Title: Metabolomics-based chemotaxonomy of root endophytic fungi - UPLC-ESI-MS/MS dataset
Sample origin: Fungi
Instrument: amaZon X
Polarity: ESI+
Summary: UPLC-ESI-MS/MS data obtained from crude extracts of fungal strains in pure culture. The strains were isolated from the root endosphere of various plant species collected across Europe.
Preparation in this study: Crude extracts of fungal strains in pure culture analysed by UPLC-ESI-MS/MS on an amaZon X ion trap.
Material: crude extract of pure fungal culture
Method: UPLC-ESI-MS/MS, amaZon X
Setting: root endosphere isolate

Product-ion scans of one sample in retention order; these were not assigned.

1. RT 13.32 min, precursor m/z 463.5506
178.9572 ... 29
209.1095 ... 31
224.9502 ... 32
281.0685 ... 40
296.2411 ... 32
311.1780 ... 27
337.2200 ... 26
355.1445 ... 999
356.2017 ... 326
357.1419 ... 37
367.2968 ... 32
373.1158 ... 26
378.1467 ... 27
389.2087 ... 40
413.3031 ... 26
419.1034 ... 64
428.2093 ... 26
444.1692 ... 96
445.2998 ... 112
446.2925 ... 83
453.7159 ... 48

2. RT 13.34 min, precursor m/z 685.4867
219.1494 ... 195
247.0504 ... 544
248.1225 ... 229
249.0585 ... 208
251.1341 ... 215
265.1410 ... 256
267.1018 ... 470
334.1793 ... 137
347.0836 ... 182
409.0974 ... 142
415.1479 ... 273
419.2825 ... 175
427.2419 ... 145
429.1914 ... 221
454.9596 ... 177
469.3509 ... 244
470.1429 ... 242
471.4156 ... 355
472.2318 ... 168
479.2615 ... 210
497.2908 ... 725
498.2970 ... 281
499.2389 ... 153
515.2684 ... 265
516.2548 ... 163
579.1782 ... 155
625.4866 ... 151
637.2427 ... 740
638.1720 ... 313
639.2522 ... 135
647.2598 ... 197
655.3250 ... 454
665.2759 ... 999
665.3915 ... 195
666.2717 ... 613
667.3442 ... 216

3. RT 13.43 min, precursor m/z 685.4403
222.8969 ... 153
255.2092 ... 174
282.9611 ... 171
345.1401 ... 168
347.0892 ... 195
349.1234 ... 273
360.1425 ... 168
375.1723 ... 263
391.2030 ... 176
405.1971 ... 354
413.1597 ... 370
415.0917 ... 221
425.2724 ... 182
441.0903 ... 163
469.2948 ... 290
470.3477 ... 182
497.3936 ... 298
531.2983 ... 156
532.4280 ... 177
539.9287 ... 172
555.3601 ... 215
561.1799 ... 238
574.0533 ... 154
586.1813 ... 219
596.5727 ... 177
622.4285 ... 214
624.2335 ... 531
625.3322 ... 999
640.5219 ... 326
647.3538 ... 311
648.9000 ... 174
655.4449 ... 208
665.3029 ... 589
666.3892 ... 219
667.2784 ... 591
668.4835 ... 283

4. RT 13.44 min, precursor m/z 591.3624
179.7791 ... 25
180.9980 ... 76
235.1078 ... 42
249.0168 ... 19
266.0821 ... 30
277.0588 ... 18
278.9522 ... 17
293.0610 ... 333
293.9835 ... 113
295.0872 ... 189
296.1264 ... 13
309.1255 ... 19
311.1072 ... 181
319.1885 ... 29
336.1028 ... 33
337.1910 ... 482
338.2093 ... 55
352.3344 ... 16
363.1361 ... 300
364.1051 ... 82
377.2590 ... 27
389.4180 ... 14
413.2179 ... 30
423.1610 ... 999
424.1779 ... 147
431.1448 ... 17
433.0590 ... 12
513.2619 ... 52
514.3475 ... 20
531.2906 ... 342
532.2807 ... 99
533.2933 ... 42
571.2783 ... 57
572.2714 ... 64
573.2731 ... 68
574.1757 ... 28

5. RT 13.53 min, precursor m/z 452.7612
172.2107 ... 44
184.1598 ... 37
310.3310 ... 113
311.2182 ... 19
312.3127 ... 999
312.7275 ... 10
313.3204 ... 216
313.7216 ... 10
415.1530 ... 10
435.2829 ... 17

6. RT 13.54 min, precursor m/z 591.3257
181.0910 ... 246
235.0522 ... 163
251.0955 ... 98
292.9981 ... 539
293.2636 ... 179
293.8282 ... 185
294.0504 ... 96
295.0798 ... 331
311.0418 ... 434
317.0990 ... 132
334.1233 ... 154
335.2145 ... 86
336.0640 ... 127
337.2081 ... 419
363.1444 ... 212
364.1703 ... 174
365.0626 ... 127
369.2100 ... 92
423.1171 ... 999
423.3443 ... 213
424.2044 ... 108
437.1811 ... 220
439.2275 ... 233
447.2849 ... 368
463.2016 ... 173
530.0672 ... 120
531.1913 ... 666
532.2900 ... 114
532.5684 ... 88
568.4431 ... 125
569.6678 ... 132
570.2731 ... 155
572.1843 ... 163
572.8983 ... 135
573.3586 ... 167
574.3984 ... 175

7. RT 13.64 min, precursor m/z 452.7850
165.0590 ... 57
172.1969 ... 42
184.1626 ... 66
184.8970 ... 43
186.9055 ... 41
244.2431 ... 29
263.0020 ... 10
272.2501 ... 10
309.1297 ... 17
310.2791 ... 136
311.0234 ... 13
311.3255 ... 16
312.3442 ... 999
313.3389 ... 211
325.0499 ... 20
338.1557 ... 31
339.0462 ... 22
412.0924 ... 11
417.2018 ... 15
421.1678 ... 10
422.2190 ... 20
430.2165 ... 11
431.1143 ... 12
431.8316 ... 12
434.9623 ... 27
435.2103 ... 15
435.8661 ... 11
436.2126 ... 11
442.7094 ... 12

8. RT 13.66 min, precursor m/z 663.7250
495.2289 ... 236
496.2450 ... 135
497.2907 ... 20
543.1790 ... 12
551.2538 ... 704
551.6799 ... 11
552.2545 ... 348
553.2975 ... 37
607.3036 ... 999
607.7532 ... 26
608.2390 ... 290
609.2074 ... 33
644.2874 ... 14
644.5384 ... 14
645.0848 ... 14
645.3398 ... 12
647.2722 ... 26
657.5098 ... 11
661.4337 ... 19

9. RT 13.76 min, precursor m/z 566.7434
240.9186 ... 27
246.9781 ... 13
254.0917 ... 24
255.0884 ... 32
267.2208 ... 20
267.8658 ... 14
341.2933 ... 754
342.3163 ... 149
343.2890 ... 20
358.9883 ... 28
359.2300 ... 45
359.9810 ... 19
361.9962 ... 12
385.7846 ... 46
386.2638 ... 43
386.7607 ... 24
387.2034 ... 999
387.6828 ... 503
388.1337 ... 460
388.6702 ... 198
389.1591 ... 63
413.1783 ... 11
415.1848 ... 89
417.8968 ... 14
433.2100 ... 23
435.2656 ... 12
437.2684 ... 11
489.1629 ... 34
490.2347 ... 10
491.1604 ... 24
492.2342 ... 30
507.2488 ... 60
508.2719 ... 34
509.1268 ... 53
510.1909 ... 12

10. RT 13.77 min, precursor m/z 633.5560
467.1414 ... 14
499.1918 ... 104
500.0536 ... 11
601.1909 ... 999
602.1896 ... 385
603.1676 ... 100
603.3860 ... 20

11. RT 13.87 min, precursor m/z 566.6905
240.9107 ... 41
283.1030 ... 35
293.7300 ... 29
327.1238 ... 35
341.2834 ... 881
342.1844 ... 153
357.0914 ... 64
359.0815 ... 59
359.2540 ... 26
366.9912 ... 26
385.7152 ... 107
386.1259 ... 143
386.7617 ... 42
387.2003 ... 999
387.7003 ... 603
388.2060 ... 514
388.6994 ... 254
389.1849 ... 50
414.7585 ... 28
415.1971 ... 36
426.8665 ... 29
430.2206 ... 40
433.1415 ... 28
434.1178 ... 30
488.9918 ... 31
489.2267 ... 35
507.1517 ... 75
507.3331 ... 38
509.1035 ... 41
511.0888 ... 26
530.3989 ... 31
547.1661 ... 35
547.3971 ... 38
549.4633 ... 26
551.3505 ... 643
557.3041 ... 33

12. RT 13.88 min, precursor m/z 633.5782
192.9905 ... 12
239.9534 ... 11
309.2091 ... 10
376.1494 ... 14
377.1787 ... 11
379.2744 ... 17
434.2737 ... 13
438.1477 ... 12
455.1905 ... 13
468.2248 ... 28
468.9763 ... 10
470.4290 ... 11
470.7101 ... 15
487.2751 ... 12
499.1273 ... 42
500.1375 ... 19
503.3018 ... 15
549.7408 ... 16
563.1556 ... 11
588.9026 ... 10
598.9141 ... 13
601.1856 ... 999
602.1783 ... 417
603.1888 ... 103
604.7421 ... 16
609.7466 ... 14
614.2562 ... 28
614.5103 ... 22
615.6322 ... 17
616.0494 ... 19
618.3560 ... 15
